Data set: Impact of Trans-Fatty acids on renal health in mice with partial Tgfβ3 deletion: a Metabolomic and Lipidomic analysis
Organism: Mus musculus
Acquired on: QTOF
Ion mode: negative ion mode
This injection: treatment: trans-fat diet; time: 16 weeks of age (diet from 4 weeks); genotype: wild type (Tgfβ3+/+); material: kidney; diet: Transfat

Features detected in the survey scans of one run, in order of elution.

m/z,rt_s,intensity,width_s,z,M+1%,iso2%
968.484,982,1.7e3,80,1,59,-
921.477,982,9.8e2,14,-,-,-
890.578,982,9.7e2,9,-,-,-
376.927,982,9.2e2,27,-,-,-
681.960,982,8.7e2,25,-,-,-
871.609,983,1.9e3,15,-,-,-
853.644,983,1.5e3,48,-,-,-
904.571,983,1.3e3,25,-,-,-
209.928,983,1.0e3,50,-,-,-
1042.670,984,1.7e3,17,-,-,-
955.451,984,1.5e3,68,-,-,-
988.461,984,1.0e3,16,-,-,-
919.468,985,2.0e3,22,-,-,-
978.506,985,2.0e3,20,-,-,-
920.473,985,1.9e3,18,-,-,-
936.529,985,1.1e3,31,-,-,-
874.577,986,1.9e3,38,-,-,-
928.528,986,1.5e3,22,-,-,-
904.505,986,1.3e3,17,1,76,-
987.460,986,9.8e2,20,-,-,-
938.483,986,8.5e2,7,-,-,-
805.630,987,2.4e3,24,-,-,-
270.971,987,1.6e3,122,-,-,-
972.494,987,1.1e3,26,-,-,-
1043.673,987,1.0e3,17,-,-,-
942.559,987,9.7e2,30,-,-,-
1046.492,987,8.8e2,23,-,-,-
979.513,988,1.1e3,25,-,-,-
909.448,988,9.2e2,30,-,-,-
861.549,989,2.5e3,16,-,-,-
926.571,989,2.3e3,45,1,52,-
872.611,989,1.1e3,26,-,-,-
929.531,989,1.0e3,13,-,-,-
795.550,990,1.7e3,25,-,-,-
890.591,990,1.4e3,21,-,-,-
780.562,991,2.8e3,31,1,60,42
730.573,991,1.8e3,36,1,51,-
875.578,991,1.1e3,33,-,-,-
956.454,991,9.1e2,48,-,-,-
662.573,993,2.8e3,14,1,51,-
140.900,993,1.0e3,57,-,-,-
937.477,993,9.0e2,17,-,-,-
846.666,994,2.5e3,13,1,69,-
924.591,994,2.5e3,34,-,-,-
862.530,994,1.5e3,16,-,-,-
924.494,994,1.0e3,32,-,-,-
762.547,995,1.4e3,23,-,-,-
948.496,995,1.2e3,22,1,68,-
994.560,995,1.0e3,66,-,-,-
876.498,995,8.8e2,47,-,-,-
974.934,995,8.7e2,256,-,-,-
1032.449,995,8.5e2,15,-,-,-
990.708,996,2.0e3,15,-,-,-
912.547,996,1.3e3,28,-,-,-
1022.494,996,1.1e3,21,-,-,-
992.574,996,9.3e2,42,-,-,-
848.528,996,8.6e2,6,-,-,-
896.474,997,2.4e3,16,1,42,34
954.508,997,2.2e3,20,1,63,-
97.932,997,9.0e2,18,-,-,-
695.546,997,8.9e2,23,-,-,-
895.472,998,2.2e3,17,-,-,-
964.463,998,1.3e3,18,-,-,-
852.655,998,1.2e3,13,-,-,-
1016.482,998,9.9e2,14,-,-,-
813.543,999,3.2e3,129,-,-,-
880.511,999,1.7e3,21,1,70,-
963.461,999,1.1e3,28,-,-,-
956.510,1000,8.8e2,17,-,-,-
925.595,1001,1.5e3,37,-,-,-
991.711,1001,1.1e3,13,-,-,-
243.890,1001,8.6e2,11,-,-,-
188.949,1001,8.6e2,8,-,-,-
842.617,1003,1.7e3,49,-,-,-
729.473,1003,1.0e3,18,-,-,-
738.370,1004,9.5e2,10,-,-,-
226.027,1004,8.5e2,5,-,-,-
946.588,1006,2.9e3,19,1,58,106
844.650,1006,2.3e3,12,1,52,-
798.646,1006,1.1e3,9,-,-,-
121.030,1006,8.3e2,29,-,-,-
913.575,1007,1.5e3,30,-,-,-
748.398,1007,1.1e3,12,-,-,-
128.933,1007,1.0e3,65,-,-,-
225.007,1008,1.2e3,47,-,-,-
978.516,1008,9.3e2,14,-,-,-
788.384,1009,1.8e3,25,-,-,-
799.416,1009,1.5e3,23,-,-,-
176.951,1009,1.1e3,20,-,-,-
765.516,1009,1.0e3,26,-,-,-
1016.575,1009,9.9e2,32,-,-,-
794.464,1009,9.4e2,18,-,-,-
381.232,1009,9.2e2,105,-,-,-
872.680,1009,9.1e2,20,-,-,-
779.489,1010,2.7e3,23,1,47,-
753.490,1010,1.7e3,24,-,-,-
1032.718,1010,1.7e3,12,1,72,-
209.928,1010,9.8e2,103,-,-,-
790.383,1011,1.5e3,22,-,-,-
914.572,1011,9.1e2,36,-,-,-
808.440,1012,2.1e3,20,-,-,-
800.413,1012,1.2e3,25,-,-,-
789.388,1012,9.6e2,20,-,-,-
181.926,1012,9.2e2,49,-,-,-
814.543,1012,8.8e2,28,-,-,-
949.596,1013,1.4e3,37,-,-,-
338.874,1013,1.2e3,9,-,-,-
798.412,1014,2.7e3,24,-,-,-
932.597,1014,2.5e3,47,-,-,-
876.677,1014,1.4e3,13,1,51,-
165.938,1014,1.3e3,94,-,-,-
444.973,1014,8.5e2,35,-,-,-
812.385,1015,1.8e3,21,1,57,74
352.858,1015,1.0e3,35,-,-,-
818.463,1015,1.0e3,13,-,-,-
737.492,1015,9.9e2,12,-,-,-
751.491,1015,9.6e2,10,-,-,-
832.442,1016,1.8e3,19,1,58,-
163.923,1016,1.7e3,108,-,-,-
777.489,1016,1.7e3,17,1,49,-
809.444,1016,1.3e3,20,1,46,-
822.413,1017,2.7e3,17,1,50,48
803.489,1017,2.1e3,17,1,53,-
1178.779,1018,9.1e2,11,-,-,-
722.507,1018,8.4e2,7,-,-,-
688.588,1019,1.6e3,16,-,-,-
801.562,1019,9.8e2,24,-,-,-
499.969,1021,1.1e3,74,-,-,-
968.578,1022,2.2e3,43,-,-,-
800.558,1022,1.5e3,26,-,-,-
243.890,1022,1.1e3,39,-,-,-
224.965,1023,1.7e3,118,-,-,-
1037.158,1023,1.3e3,184,-,-,-
681.058,1023,1.1e3,125,-,-,-
875.605,1024,1.1e3,17,-,-,-
890.576,1024,9.9e2,22,-,-,-
830.094,1024,9.3e2,84,-,-,-
533.021,1025,1.1e3,117,-,-,-
680.057,1026,1.7e3,128,-,-,-
772.582,1026,1.3e3,32,-,-,-
682.055,1026,8.5e2,44,-,-,-
606.039,1027,2.0e3,121,-,-,-
874.601,1027,2.0e3,17,-,-,-
754.076,1027,1.9e3,122,1,57,43
933.601,1027,1.3e3,50,-,-,-
256.936,1027,9.8e2,18,-,-,-
328.982,1027,8.4e2,11,-,-,-
459.002,1028,1.6e3,240,-,-,-
219.967,1028,1.4e3,345,-,-,-
703.546,1028,1.2e3,17,-,-,-
969.581,1029,1.3e3,37,-,-,-
166.866,1029,1.1e3,187,-,-,-
744.048,1029,1.1e3,41,-,-,-
420.843,1030,1.0e3,34,-,-,-
1198.804,1030,9.6e2,9,1,75,-
702.543,1031,2.5e3,17,-,-,-
1036.564,1031,1.1e3,44,-,-,-
963.144,1031,9.1e2,57,-,-,-
769.621,1031,9.0e2,13,-,-,-
295.993,1031,8.7e2,5,-,-,-
1051.151,1032,2.5e3,186,-,-,-
1024.659,1032,1.4e3,16,1,68,-
770.569,1033,2.9e3,26,1,45,-
965.617,1033,1.5e3,37,-,-,-
966.098,1034,2.1e3,8,1,71,74
527.447,1034,1.9e3,21,-,-,-
1036.157,1034,1.6e3,89,-,-,-
1038.154,1034,1.0e3,205,-,-,-
1084.712,1035,1.1e3,14,1,85,-
822.578,1035,9.8e2,29,-,-,-
1047.936,1035,9.4e2,41,-,-,-
166.994,1035,9.2e2,25,-,-,-
930.584,1035,8.8e2,24,-,-,-
755.489,1036,2.8e3,18,1,46,-
685.562,1036,1.9e3,23,-,-,-
818.624,1036,1.2e3,28,-,-,-
329.029,1036,1.1e3,49,-,-,-
61.989,1036,8.7e2,11,-,-,-
896.642,1036,8.4e2,5,-,-,-
966.617,1037,9.8e2,30,-,-,-
741.510,1037,8.8e2,14,-,-,-
760.434,1038,1.3e3,16,-,-,-
704.558,1038,1.1e3,18,-,-,-
128.933,1038,1.0e3,14,-,-,-
784.507,1038,8.5e2,8,-,-,-
764.385,1039,2.7e3,18,1,56,78
729.490,1039,2.2e3,16,1,45,-
784.444,1039,1.9e3,16,1,57,-
607.040,1039,1.1e3,107,-,-,-
770.464,1039,9.2e2,14,-,-,-
906.614,1040,1.8e3,31,-,-,-
913.556,1041,1.0e3,8,-,-,-
158.893,1041,8.8e2,36,-,-,-
250.144,1041,8.8e2,10,-,-,-
907.605,1041,8.4e2,11,-,-,-
912.536,1042,1.6e3,17,-,-,-
980.523,1042,9.6e2,18,-,-,-
110.979,1043,1.3e3,93,-,-,-
921.485,1043,9.1e2,8,-,-,-
884.606,1043,8.9e2,24,-,-,-
146.958,1044,1.1e3,15,-,-,-
295.991,1044,8.5e2,32,-,-,-
723.578,1044,8.4e2,17,-,-,-
199.900,1045,1.7e3,217,-,-,-
255.010,1045,1.1e3,78,-,-,-
884.618,1045,8.7e2,26,-,-,-
1022.179,1046,9.9e2,98,-,-,-
905.620,1048,2.8e3,26,-,-,-
355.029,1048,2.4e3,56,-,-,-
521.992,1048,9.9e2,56,-,-,-
121.029,1048,9.8e2,41,-,-,-
883.623,1049,1.9e3,101,-,-,-
850.672,1049,1.8e3,31,-,-,-
818.641,1049,1.3e3,24,-,-,-
160.841,1049,1.0e3,47,-,-,-
892.084,1049,1.0e3,55,-,-,-
460.001,1049,9.2e2,40,-,-,-
950.605,1049,8.7e2,11,-,-,-
74.991,1049,8.5e2,13,-,-,-
534.019,1050,8.4e2,15,-,-,-
447.976,1051,1.6e3,57,-,-,-
1054.146,1051,9.9e2,161,-,-,-
532.020,1052,2.5e3,114,-,-,-
310.964,1052,1.2e3,298,-,-,-
907.615,1052,1.0e3,27,-,-,-
824.430,1052,9.7e2,11,-,-,-
129.867,1052,9.3e2,31,-,-,-
814.400,1052,8.6e2,12,-,-,-
753.477,1053,2.9e3,13,1,50,-
654.560,1053,2.5e3,14,1,56,45
858.663,1053,1.9e3,12,-,-,-
847.652,1053,1.4e3,31,1,60,-
681.578,1054,2.8e3,12,1,43,-
732.576,1054,2.0e3,12,1,48,-
1042.120,1054,2.0e3,162,-,-,-
1041.124,1054,1.6e3,61,-,-,-
670.029,1054,8.9e2,47,-,-,-
255.232,1054,8.6e2,7,-,-,-
817.628,1055,2.7e3,50,-,-,-
1053.148,1055,1.7e3,152,-,-,-
339.988,1055,1.4e3,75,-,-,-
849.669,1056,3.2e3,30,-,-,-
746.525,1056,1.5e3,12,-,-,-
618.583,1056,1.2e3,11,-,-,-
165.938,1056,9.6e2,45,-,-,-
596.009,1056,9.4e2,47,-,-,-
894.083,1056,9.1e2,54,-,-,-
61.989,1056,8.8e2,27,-,-,-
818.066,1056,8.5e2,50,-,-,-
1026.127,1057,1.1e3,60,1,91,-
1023.180,1057,1.0e3,157,-,-,-
1044.118,1057,1.0e3,48,-,-,-
890.692,1058,1.4e3,12,1,61,-
362.942,1058,1.2e3,57,-,-,-
122.931,1058,8.5e2,53,-,-,-
844.686,1059,1.9e3,10,-,-,-
814.548,1059,9.5e2,31,-,-,-
1050.150,1060,2.8e3,177,-,-,-
923.647,1060,2.5e3,45,1,58,-
684.615,1060,2.2e3,13,1,51,-
960.604,1060,2.0e3,17,1,60,-
796.551,1060,1.3e3,19,1,66,-
838.401,1060,1.3e3,10,-,-,-
1028.123,1060,1.1e3,63,-,-,-
374.956,1060,1.0e3,48,-,-,-
858.458,1060,9.6e2,10,-,-,-
244.982,1060,9.1e2,27,-,-,-
840.398,1060,8.8e2,8,-,-,-
848.429,1061,1.6e3,10,1,62,59
830.501,1061,8.5e2,9,-,-,-
859.624,1062,2.2e3,46,1,45,-
858.525,1062,1.3e3,86,-,-,-
829.504,1062,9.7e2,7,-,-,-
160.976,1062,8.6e2,12,-,-,-
166.994,1062,8.6e2,19,-,-,-
352.857,1063,1.4e3,91,-,-,-
991.634,1063,1.0e3,36,-,-,-
737.593,1064,1.1e3,32,-,-,-
730.571,1065,1.6e3,24,-,-,-
876.688,1065,1.3e3,43,-,-,-
756.507,1065,1.1e3,16,-,-,-
142.993,1065,1.1e3,29,-,-,-
1180.793,1067,1.5e3,11,1,75,-
786.448,1067,1.3e3,23,1,55,-
755.505,1068,2.3e3,19,-,-,-
1050.938,1068,1.3e3,202,-,-,-
1095.932,1069,2.8e3,168,-,-,-
68.996,1069,1.1e3,119,-,-,-
680.575,1070,2.7e3,12,-,-,-
707.594,1070,1.9e3,20,-,-,-
772.538,1070,1.5e3,16,-,-,-
796.477,1070,1.4e3,21,-,-,-
294.182,1070,9.3e2,107,-,-,-
644.598,1070,8.7e2,8,-,-,-
217.861,1070,8.6e2,22,-,-,-
1030.933,1071,2.9e3,300,-,-,-
160.989,1071,1.6e3,173,-,-,-
846.559,1071,1.5e3,26,1,58,-
758.591,1071,1.1e3,17,-,-,-
225.007,1071,1.1e3,18,-,-,-
74.991,1071,1.0e3,12,-,-,-
1024.935,1071,8.5e2,61,-,-,-
679.506,1072,2.4e3,13,1,42,46
743.455,1072,1.7e3,17,1,65,-
777.509,1072,1.5e3,16,-,-,-
818.400,1072,1.2e3,17,-,-,-
682.578,1072,1.1e3,20,-,-,-
848.509,1072,1.0e3,14,-,-,-
689.535,1073,2.5e3,15,1,46,-
772.457,1073,1.2e3,16,-,-,-
804.373,1073,9.4e2,14,-,-,-
806.983,1073,9.3e2,100,-,-,-
194.923,1073,9.0e2,34,-,-,-
708.596,1073,8.9e2,8,-,-,-
791.527,1074,2.8e3,16,1,43,-
97.932,1074,1.0e3,45,-,-,-
128.933,1074,8.4e2,15,-,-,-
974.936,1075,9.0e2,47,-,-,-
378.981,1075,8.4e2,14,-,-,-
1074.926,1077,1.2e3,155,-,-,-
150.010,1077,8.6e2,68,-,-,-
806.370,1077,8.4e2,13,-,-,-
710.630,1078,1.7e3,17,1,48,-
327.184,1078,1.4e3,218,-,-,-
875.687,1080,2.4e3,44,-,-,-
780.584,1081,2.3e3,36,-,-,-
204.982,1081,1.5e3,223,-,-,-
244.984,1081,8.7e2,11,-,-,-
148.901,1082,1.1e3,37,-,-,-
956.609,1082,1.0e3,14,-,-,-
874.697,1083,2.2e3,14,-,-,-
781.590,1084,9.1e2,20,-,-,-
266.151,1085,1.4e3,73,-,-,-
755.077,1085,1.1e3,186,2,115,-
803.574,1085,1.0e3,24,-,-,-
911.647,1085,8.4e2,18,-,-,-
1018.740,1086,2.9e3,13,1,60,24
877.626,1086,1.4e3,19,-,-,-
161.894,1086,9.6e2,17,-,-,-
888.940,1086,8.7e2,4,-,-,-
218.868,1087,9.9e2,38,-,-,-
844.662,1088,2.8e3,23,-,-,-
754.575,1088,2.3e3,27,1,54,-
876.622,1089,2.3e3,18,-,-,-
1044.118,1089,1.0e3,101,-,-,-
175.961,1089,9.3e2,47,-,-,-
244.983,1089,9.1e2,13,-,-,-
1052.149,1090,2.3e3,181,-,-,-
460.000,1090,9.5e2,131,-,-,-
61.989,1091,9.0e2,32,-,-,-
892.085,1091,8.5e2,114,1,64,-
1070.701,1092,1.8e3,14,1,61,-
329.029,1092,1.2e3,214,-,-,-
176.952,1092,1.1e3,23,-,-,-
772.584,1092,9.2e2,25,-,-,-
868.635,1092,8.5e2,32,-,-,-
622.960,1092,8.4e2,9,-,-,-
1043.120,1093,1.3e3,162,-,-,-
956.964,1094,1.1e3,313,-,-,-
845.663,1094,9.9e2,25,-,-,-
499.968,1094,9.4e2,15,-,-,-
608.038,1094,8.9e2,22,-,-,-
165.938,1094,8.8e2,44,-,-,-
834.665,1095,2.0e3,30,-,-,-
1040.124,1095,1.7e3,119,-,-,-
771.639,1095,1.6e3,28,-,-,-
1026.128,1095,1.1e3,134,-,-,-
863.685,1095,8.8e2,33,-,-,-
872.682,1096,1.5e3,12,1,68,-
1027.127,1096,1.1e3,103,-,-,-
976.585,1096,1.1e3,19,1,80,-
884.630,1096,9.1e2,45,-,-,-
1035.619,1097,1.2e3,31,-,-,-
967.633,1098,2.7e3,32,1,54,-
339.988,1098,1.2e3,207,-,-,-
776.428,1098,9.7e2,12,-,-,-
428.976,1098,9.0e2,9,-,-,-
250.145,1099,1.1e3,105,-,-,-
821.630,1099,8.6e2,21,-,-,-
839.579,1100,1.4e3,24,-,-,-
772.640,1100,9.4e2,12,-,-,-
777.535,1100,8.5e2,7,-,-,-
766.401,1101,9.3e2,9,-,-,-
878.511,1101,8.4e2,73,-,-,-
1028.124,1102,1.1e3,130,-,-,-
1022.181,1102,9.4e2,102,-,-,-
243.890,1102,8.7e2,13,-,-,-
807.520,1103,1.9e3,13,-,-,-
826.444,1104,3.0e3,14,1,57,49
816.416,1104,2.9e3,11,1,50,74
812.465,1104,1.2e3,12,-,-,-
836.472,1105,1.7e3,16,1,61,-
745.470,1105,1.0e3,13,1,72,-
620.599,1106,1.2e3,9,-,-,-
698.629,1106,1.1e3,17,-,-,-
295.991,1106,8.8e2,51,-,-,-
656.575,1107,2.6e3,13,1,58,50
683.594,1107,2.3e3,14,-,-,-
94.995,1107,1.0e3,15,-,-,-
754.656,1107,1.0e3,12,-,-,-
